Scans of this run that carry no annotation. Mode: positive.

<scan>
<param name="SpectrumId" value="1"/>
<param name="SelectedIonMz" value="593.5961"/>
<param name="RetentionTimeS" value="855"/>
<mz>95.0848 223.0620 225.0434 225.1235 233.9047 264.2677 265.2698 267.0133 282.2796 297.0768 299.0614 300.0531 301.0539 309.3259 310.3098 311.3107 312.3250 327.3349 355.0677 576.5709 577.5743 593.5938</mz>
<i>0.16 0.52 0.44 0.16 0.19 0.75 0.38 0.16 0.37 0.20 0.36 0.20 0.23 0.29 0.62 0.25 0.16 0.20 0.32 1.00 0.22 0.44</i>
</scan>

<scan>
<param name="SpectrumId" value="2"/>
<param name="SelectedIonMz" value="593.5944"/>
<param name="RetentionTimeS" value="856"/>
<mz>221.0888 223.0626 224.0649 225.0404 252.2718 264.2685 265.2718 267.0061 281.0518 282.2763 297.0795 299.0591 303.0122 309.3227 310.3099 311.3141 312.3214 313.2710 356.0739 576.5696 577.5797 593.5942</mz>
<i>0.23 0.36 0.20 0.24 0.22 0.74 0.23 0.36 0.39 0.26 0.41 0.50 0.22 0.39 1.00 0.25 0.38 0.26 0.29 0.52 0.27 0.60</i>
</scan>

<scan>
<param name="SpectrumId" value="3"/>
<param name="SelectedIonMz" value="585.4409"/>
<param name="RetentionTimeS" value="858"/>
<mz>117.9606 152.9782 181.0234 211.0838 258.2480 287.7243 296.3286 310.7873 314.2804 323.2166 361.1927 371.7093 417.2496 449.3395 473.3131 474.3175 497.1165 524.8296 529.3781 530.3873 559.4507 585.4426</mz>
<i>0.12 0.12 0.12 0.12 0.13 0.12 0.11 0.14 0.11 0.11 0.51 0.13 0.50 0.17 0.64 0.43 0.12 0.15 0.33 0.17 0.13 1.00</i>
</scan>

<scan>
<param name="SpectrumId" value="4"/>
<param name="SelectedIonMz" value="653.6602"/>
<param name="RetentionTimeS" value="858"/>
<mz>109.1010 165.1703 264.2673 265.2684 266.2787 268.2990 269.2970 271.2953 282.2745 284.2959 286.3056 300.2850 389.2497 407.4112 485.3051 577.8710 599.9834 632.6389 634.6503 650.6437 651.6387 653.6562</mz>
<i>0.12 0.09 0.12 0.17 0.14 1.00 0.21 0.10 0.13 0.16 0.16 0.11 0.10 0.10 0.14 0.09 0.10 0.15 0.17 0.66 0.58 0.75</i>
</scan>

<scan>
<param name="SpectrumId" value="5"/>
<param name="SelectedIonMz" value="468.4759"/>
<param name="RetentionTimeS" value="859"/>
<mz>95.0887 135.8970 153.1307 160.9875 166.0739 187.9487 191.1782 212.2335 225.0848 230.2475 231.0315 231.2517 247.0540 285.8157 311.0502 314.7035 330.7977 413.2176 415.1635 438.7795 452.3321 468.4756</mz>
<i>0.09 0.08 0.09 0.08 0.08 0.08 0.07 0.29 0.09 0.99 0.08 0.23 0.08 0.08 0.09 0.08 0.08 0.08 0.08 0.08 0.11 1.00</i>
</scan>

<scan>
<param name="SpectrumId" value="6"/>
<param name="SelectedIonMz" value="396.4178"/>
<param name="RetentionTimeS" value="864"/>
<mz>102.0885 109.0960 116.1067 133.9620 137.0907 143.1423 163.1512 174.9943 184.0502 189.0196 228.2451 312.3206 313.1855 323.2560 344.1847 349.2148 371.1998 380.8091 394.1952 394.3452 394.3968 396.4200</mz>
<i>0.10 0.11 0.10 0.10 0.10 0.10 0.10 0.13 0.12 0.12 0.10 0.11 0.10 0.10 0.10 0.10 0.10 0.11 0.10 0.28 0.11 1.00</i>
</scan>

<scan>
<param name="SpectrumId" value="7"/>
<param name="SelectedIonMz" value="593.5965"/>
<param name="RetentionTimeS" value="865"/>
<mz>121.1003 207.0325 223.0624 224.0651 225.0410 227.0196 266.9963 281.0491 282.2727 297.0823 298.0819 299.0602 301.0578 304.0157 309.3252 310.3117 311.3124 327.3367 338.3226 355.0701 356.0673 593.5941</mz>
<i>0.10 0.07 0.34 0.10 0.19 0.08 0.08 0.23 0.07 0.26 0.09 0.64 0.11 0.07 0.28 1.00 0.24 0.15 0.07 0.38 0.22 0.41</i>
</scan>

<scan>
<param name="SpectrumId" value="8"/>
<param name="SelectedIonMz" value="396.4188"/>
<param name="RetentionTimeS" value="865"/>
<mz>103.0953 116.1067 128.1053 130.9468 135.9758 158.1550 173.9922 175.1505 184.9873 186.1788 195.1011 228.2212 294.8182 311.7765 311.9590 339.3596 366.9952 371.8053 380.3650 394.3473 394.4106 396.4181</mz>
<i>0.08 0.13 0.07 0.07 0.07 0.07 0.08 0.07 0.06 0.07 0.07 0.07 0.07 0.07 0.09 0.08 0.09 0.07 0.08 0.07 0.18 1.00</i>
</scan>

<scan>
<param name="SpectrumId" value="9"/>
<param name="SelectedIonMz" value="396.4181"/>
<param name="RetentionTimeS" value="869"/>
<mz>93.0700 102.0897 107.0790 107.0934 159.9903 162.1017 171.0783 186.2249 196.1632 212.0468 228.2305 229.2374 310.7489 313.1742 337.0055 373.9549 379.3211 381.3214 390.2546 392.0906 394.3500 396.4185</mz>
<i>0.09 0.09 0.10 0.08 0.09 0.08 0.08 0.07 0.08 0.09 0.09 0.09 0.09 0.10 0.09 0.09 0.13 0.08 0.10 0.07 0.15 1.00</i>
</scan>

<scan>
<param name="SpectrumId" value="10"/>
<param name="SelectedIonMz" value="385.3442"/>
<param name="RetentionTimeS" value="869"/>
<mz>97.0644 106.0632 109.0648 131.0833 135.1186 144.9819 171.1251 206.2056 210.0254 213.1701 218.1926 225.0404 228.2272 229.1982 255.2064 273.0138 289.2844 301.1147 338.3753 361.9873 383.3258 385.3451</mz>
<i>0.12 0.11 0.19 0.13 0.14 0.12 0.11 0.14 0.11 0.12 0.11 0.20 0.11 0.11 0.11 0.11 0.10 0.10 0.12 0.13 0.10 1.00</i>
</scan>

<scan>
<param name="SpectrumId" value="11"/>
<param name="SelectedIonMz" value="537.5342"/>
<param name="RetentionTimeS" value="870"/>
<mz>115.9632 175.0117 220.0847 269.8743 280.8688 281.0435 281.2888 282.2768 283.2848 299.3035 299.3579 300.3286 318.7921 337.0067 363.7893 381.8009 471.8001 472.7969 489.8023 490.8124 507.8167 537.5359</mz>
<i>0.17 0.19 0.15 0.17 0.14 0.14 0.31 1.00 0.25 0.28 0.14 0.15 0.41 0.17 0.14 0.16 0.38 0.15 0.29 0.14 0.14 0.44</i>
</scan>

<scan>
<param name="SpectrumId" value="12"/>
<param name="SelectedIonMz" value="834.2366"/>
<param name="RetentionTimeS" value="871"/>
<mz>149.0426 167.0514 221.0851 223.0615 225.0439 240.0965 281.0515 299.0621 300.0643 342.0069 344.9814 355.0705 356.0702 357.0636 359.0286 360.0339 361.0293 371.1039 577.1442 832.2369 832.3225 834.2315</mz>
<i>0.49 0.21 0.28 0.22 0.59 0.26 0.33 0.62 0.33 0.20 0.21 0.55 0.73 0.29 0.25 0.22 0.28 0.36 0.21 0.81 0.21 1.00</i>
</scan>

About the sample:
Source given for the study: mixed oral bacterial isolates
Mass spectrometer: maXis
Material: biofilm extract
Medium: SHI medium with sucrose
Project: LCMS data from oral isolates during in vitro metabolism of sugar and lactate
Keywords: oral bacteria
